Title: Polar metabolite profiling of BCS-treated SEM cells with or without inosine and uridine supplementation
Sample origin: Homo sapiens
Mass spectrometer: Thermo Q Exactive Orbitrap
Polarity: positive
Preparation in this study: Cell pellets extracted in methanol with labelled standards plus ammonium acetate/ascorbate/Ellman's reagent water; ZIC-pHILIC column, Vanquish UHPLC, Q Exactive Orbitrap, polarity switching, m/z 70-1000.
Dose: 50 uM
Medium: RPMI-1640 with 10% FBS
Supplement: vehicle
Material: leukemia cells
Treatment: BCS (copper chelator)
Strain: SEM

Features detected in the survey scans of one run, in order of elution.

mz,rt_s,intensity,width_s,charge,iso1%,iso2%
129.104,211,6.8e5,5,-,-,-
215.139,211,1.4e5,34,-,-,-
171.076,211,1.4e5,21,-,-,-
537.192,211,1.3e5,28,-,-,-
164.055,211,1.3e5,12,-,-,-
665.463,211,1.3e5,21,-,-,-
166.097,211,1.3e5,32,-,-,-
793.555,211,1.2e5,9,-,-,-
269.211,211,7.0e4,7,-,-,-
71.939,212,3.9e5,41,-,-,-
702.539,212,1.6e5,22,-,-,-
381.170,212,1.2e5,26,-,-,-
793.591,212,1.0e5,10,-,-,-
470.068,213,8.1e5,5,-,-,-
241.154,213,4.1e5,23,-,-,-
364.989,213,1.8e5,15,-,-,-
367.004,213,1.7e5,9,-,-,-
261.130,213,1.5e5,23,-,-,-
138.055,213,1.4e5,26,-,-,-
156.065,213,1.4e5,21,-,-,-
337.031,213,1.3e5,48,-,-,-
436.933,213,1.3e5,28,-,-,-
276.180,213,1.1e5,10,-,-,-
294.115,213,1.1e5,30,-,-,-
112.087,213,1.0e5,10,-,-,-
72.044,213,9.7e4,22,-,-,-
230.066,214,2.0e5,13,-,-,-
81.045,214,1.7e5,9,-,-,-
403.119,214,1.3e5,55,-,-,-
736.575,214,1.2e5,14,-,-,-
276.144,214,1.0e5,5,-,-,-
414.035,215,8.5e5,15,-,-,-
425.287,215,2.2e5,52,-,-,-
229.154,215,1.5e5,36,-,-,-
281.140,215,1.4e5,132,-,-,-
206.083,217,2.0e5,22,-,-,-
526.432,217,2.0e5,36,-,-,-
178.159,217,1.7e5,118,-,-,-
202.216,217,1.0e5,28,-,-,-
527.661,217,9.9e4,14,-,-,-
